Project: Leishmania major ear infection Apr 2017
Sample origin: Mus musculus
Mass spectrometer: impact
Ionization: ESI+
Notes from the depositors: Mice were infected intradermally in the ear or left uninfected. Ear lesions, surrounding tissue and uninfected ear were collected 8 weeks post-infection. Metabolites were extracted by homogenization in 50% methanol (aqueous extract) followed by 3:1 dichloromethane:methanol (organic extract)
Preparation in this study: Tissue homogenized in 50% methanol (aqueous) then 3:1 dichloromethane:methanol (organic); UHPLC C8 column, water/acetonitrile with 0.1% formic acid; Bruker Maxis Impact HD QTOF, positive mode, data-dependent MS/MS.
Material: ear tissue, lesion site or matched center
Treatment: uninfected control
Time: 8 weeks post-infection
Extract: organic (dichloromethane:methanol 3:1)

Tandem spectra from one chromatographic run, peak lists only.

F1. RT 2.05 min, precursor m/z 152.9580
m/z=79.0059, h=38
m/z=88.9583, h=29
m/z=97.0158, h=98
m/z=105.0114, h=18
m/z=116.9374, h=20
m/z=119.0447, h=16
m/z=124.0958, h=16
m/z=125.0101, h=35
m/z=134.9468, h=97
m/z=152.9582, h=100

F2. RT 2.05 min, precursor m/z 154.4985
m/z=81.0030, h=8
m/z=99.0080, h=10
m/z=104.0026, h=21
m/z=115.9776, h=20
m/z=124.9823, h=13
m/z=133.9861, h=42
m/z=134.9470, h=9
m/z=142.9906, h=100
m/z=152.0019, h=12
m/z=152.9601, h=9

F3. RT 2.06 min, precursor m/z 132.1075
m/z=80.0215, h=7
m/z=84.9658, h=100
m/z=86.1038, h=28
m/z=88.0232, h=8
m/z=94.9970, h=12
m/z=97.0016, h=13
m/z=102.9776, h=26
m/z=103.9986, h=17
m/z=124.9805, h=18
m/z=132.1078, h=8

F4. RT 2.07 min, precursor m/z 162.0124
m/z=84.9669, h=55
m/z=85.9956, h=12
m/z=98.0003, h=11
m/z=102.9781, h=21
m/z=104.0027, h=31
m/z=124.9826, h=26
m/z=133.9855, h=23
m/z=134.9465, h=12
m/z=136.9539, h=11
m/z=142.9900, h=100

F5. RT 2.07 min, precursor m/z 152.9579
m/z=79.0054, h=71
m/z=91.0591, h=11
m/z=97.0155, h=38
m/z=110.9809, h=12
m/z=111.0616, h=12
m/z=123.0503, h=12
m/z=134.9474, h=100
m/z=142.9928, h=14
m/z=143.9868, h=15
m/z=152.9574, h=62

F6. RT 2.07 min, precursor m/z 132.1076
m/z=84.9670, h=100
m/z=86.9996, h=4
m/z=87.0108, h=8
m/z=102.9796, h=15
m/z=104.0019, h=13
m/z=106.9714, h=10
m/z=115.9767, h=5
m/z=120.9906, h=11
m/z=122.0209, h=4
m/z=124.9817, h=9

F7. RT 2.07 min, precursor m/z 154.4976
m/z=104.0022, h=12
m/z=124.9779, h=8
m/z=125.0059, h=11
m/z=133.9507, h=7
m/z=133.9852, h=62
m/z=134.9998, h=9
m/z=136.0800, h=7
m/z=142.9912, h=100
m/z=151.9970, h=13
m/z=152.9601, h=11

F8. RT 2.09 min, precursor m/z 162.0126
m/z=84.9665, h=12
m/z=94.9982, h=8
m/z=96.9989, h=6
m/z=98.0010, h=6
m/z=104.0007, h=14
m/z=106.9683, h=5
m/z=115.0114, h=7
m/z=124.9830, h=5
m/z=133.9853, h=40
m/z=142.9911, h=100

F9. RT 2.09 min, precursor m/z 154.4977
m/z=81.0188, h=11
m/z=97.0006, h=10
m/z=105.0069, h=12
m/z=124.9826, h=36
m/z=129.0135, h=9
m/z=133.9841, h=33
m/z=134.0944, h=8
m/z=134.9527, h=21
m/z=138.9727, h=8
m/z=142.9893, h=100

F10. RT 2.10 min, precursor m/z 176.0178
m/z=79.0064, h=18
m/z=84.9668, h=76
m/z=97.0038, h=12
m/z=106.9974, h=16
m/z=134.9464, h=16
m/z=138.9573, h=18
m/z=149.0156, h=13
m/z=152.9576, h=29
m/z=156.9679, h=100
m/z=158.9681, h=17

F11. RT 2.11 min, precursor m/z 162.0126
m/z=84.9674, h=29
m/z=94.9977, h=33
m/z=97.0035, h=14
m/z=102.9748, h=7
m/z=104.0008, h=26
m/z=108.0095, h=10
m/z=118.9526, h=8
m/z=133.9835, h=67
m/z=134.9503, h=12
m/z=142.9896, h=100

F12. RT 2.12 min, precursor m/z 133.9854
m/z=80.0214, h=6
m/z=88.9611, h=11
m/z=94.9961, h=8
m/z=97.0103, h=6
m/z=106.9725, h=9
m/z=108.0017, h=9
m/z=113.0064, h=10
m/z=116.9354, h=8
m/z=124.9809, h=21
m/z=133.9856, h=100

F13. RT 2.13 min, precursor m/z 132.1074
m/z=79.0067, h=8
m/z=84.9667, h=100
m/z=86.1074, h=7
m/z=97.0014, h=9
m/z=102.9738, h=16
m/z=104.0033, h=12
m/z=105.0006, h=7
m/z=105.9989, h=9
m/z=120.9861, h=10
m/z=124.9797, h=6

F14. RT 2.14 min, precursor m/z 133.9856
m/z=79.0063, h=12
m/z=95.0007, h=9
m/z=97.0164, h=28
m/z=97.9671, h=11
m/z=104.0017, h=34
m/z=115.0178, h=9
m/z=115.9743, h=19
m/z=116.9380, h=20
m/z=124.9802, h=34
m/z=133.9849, h=100

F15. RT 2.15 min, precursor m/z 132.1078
m/z=76.9820, h=8
m/z=78.0657, h=10
m/z=84.9673, h=100
m/z=86.1053, h=23
m/z=92.9438, h=9
m/z=102.9764, h=24
m/z=105.9985, h=13
m/z=120.9933, h=22
m/z=124.9824, h=16
m/z=125.0952, h=8

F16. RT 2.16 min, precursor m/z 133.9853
m/z=79.0035, h=9
m/z=91.0582, h=11
m/z=97.0084, h=16
m/z=108.0076, h=27
m/z=110.9640, h=9
m/z=115.9777, h=29
m/z=116.9426, h=11
m/z=124.9793, h=49
m/z=125.9787, h=15
m/z=133.9855, h=100

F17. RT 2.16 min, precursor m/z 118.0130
m/z=76.9853, h=11
m/z=78.9935, h=24
m/z=90.9590, h=10
m/z=94.9934, h=9
m/z=97.0016, h=14
m/z=104.0020, h=100
m/z=105.0048, h=10
m/z=106.9876, h=4
m/z=113.0095, h=8
m/z=115.0104, h=4

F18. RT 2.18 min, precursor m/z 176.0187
m/z=79.0060, h=75
m/z=84.9684, h=100
m/z=97.0128, h=55
m/z=107.0033, h=40
m/z=115.0578, h=34
m/z=116.9811, h=53
m/z=125.0079, h=45
m/z=140.9594, h=34
m/z=156.9726, h=67
m/z=159.0246, h=35

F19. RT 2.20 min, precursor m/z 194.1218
m/z=79.0651, h=4
m/z=91.0619, h=6
m/z=107.0552, h=76
m/z=108.0583, h=6
m/z=135.0499, h=100
m/z=136.0557, h=18
m/z=147.0365, h=4
m/z=156.9782, h=4
m/z=170.9732, h=5
m/z=194.1231, h=54

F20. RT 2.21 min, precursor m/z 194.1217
m/z=79.0612, h=8
m/z=84.9651, h=11
m/z=95.0572, h=8
m/z=105.0513, h=6
m/z=107.0560, h=78
m/z=108.0582, h=10
m/z=135.0499, h=100
m/z=136.0551, h=9
m/z=176.9878, h=9
m/z=194.1233, h=12

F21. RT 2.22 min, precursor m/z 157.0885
m/z=79.0039, h=22
m/z=97.0141, h=45
m/z=104.0048, h=11
m/z=106.9966, h=28
m/z=125.9632, h=14
m/z=130.0715, h=12
m/z=133.9884, h=34
m/z=138.9812, h=11
m/z=142.9889, h=100
m/z=143.9881, h=21

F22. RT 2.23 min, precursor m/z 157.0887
m/z=79.0043, h=42
m/z=94.0116, h=13
m/z=97.0141, h=100
m/z=106.9984, h=29
m/z=113.0644, h=19
m/z=116.0004, h=13
m/z=124.9837, h=14
m/z=125.0084, h=31
m/z=133.9852, h=24
m/z=142.9901, h=26

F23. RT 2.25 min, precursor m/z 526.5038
m/z=83.0674, h=29
m/z=84.0516, h=30
m/z=84.0888, h=18
m/z=86.1037, h=24
m/z=102.0625, h=17
m/z=110.0781, h=100
m/z=129.1084, h=16
m/z=199.1160, h=13
m/z=259.1329, h=15
m/z=412.2694, h=11

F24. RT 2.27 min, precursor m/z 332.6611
m/z=83.0675, h=12
m/z=84.0887, h=15
m/z=86.1043, h=13
m/z=91.0609, h=24
m/z=95.0688, h=13
m/z=110.0774, h=100
m/z=119.0549, h=12
m/z=120.0856, h=36
m/z=136.0814, h=41
m/z=156.0815, h=22

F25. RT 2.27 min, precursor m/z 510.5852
m/z=84.0535, h=20
m/z=84.0874, h=47
m/z=86.1026, h=41
m/z=102.0622, h=26
m/z=110.0778, h=100
m/z=122.0775, h=12
m/z=129.1095, h=17
m/z=136.0807, h=37
m/z=195.0909, h=14
m/z=488.2829, h=12

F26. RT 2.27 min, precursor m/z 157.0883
m/z=79.0062, h=36
m/z=97.0134, h=96
m/z=104.0197, h=22
m/z=107.0024, h=21
m/z=120.9918, h=16
m/z=124.9799, h=18
m/z=125.0060, h=32
m/z=133.9860, h=34
m/z=142.9905, h=100
m/z=143.9860, h=20

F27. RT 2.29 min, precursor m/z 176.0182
m/z=77.0120, h=52
m/z=79.0055, h=55
m/z=84.0225, h=54
m/z=95.0191, h=70
m/z=97.0141, h=73
m/z=128.9944, h=78
m/z=130.0530, h=61
m/z=138.9619, h=51
m/z=148.0214, h=82
m/z=156.9635, h=100

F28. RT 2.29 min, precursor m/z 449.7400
m/z=84.0515, h=10
m/z=84.0888, h=25
m/z=86.1039, h=28
m/z=88.0461, h=6
m/z=103.0614, h=12
m/z=120.0866, h=100
m/z=121.0915, h=12
m/z=129.1073, h=11
m/z=130.0892, h=5
m/z=167.1002, h=7

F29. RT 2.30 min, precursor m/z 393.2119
m/z=84.0526, h=5
m/z=84.0889, h=17
m/z=86.1044, h=15
m/z=102.0590, h=4
m/z=110.0778, h=14
m/z=120.0874, h=27
m/z=121.0900, h=5
m/z=129.1099, h=6
m/z=130.0720, h=6
m/z=393.2119, h=100

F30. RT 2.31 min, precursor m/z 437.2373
m/z=84.0531, h=4
m/z=84.0883, h=4
m/z=86.1045, h=10
m/z=95.0658, h=4
m/z=110.0780, h=9
m/z=120.0863, h=8
m/z=129.1073, h=4
m/z=141.1137, h=2
m/z=147.0510, h=2
m/z=437.2374, h=100
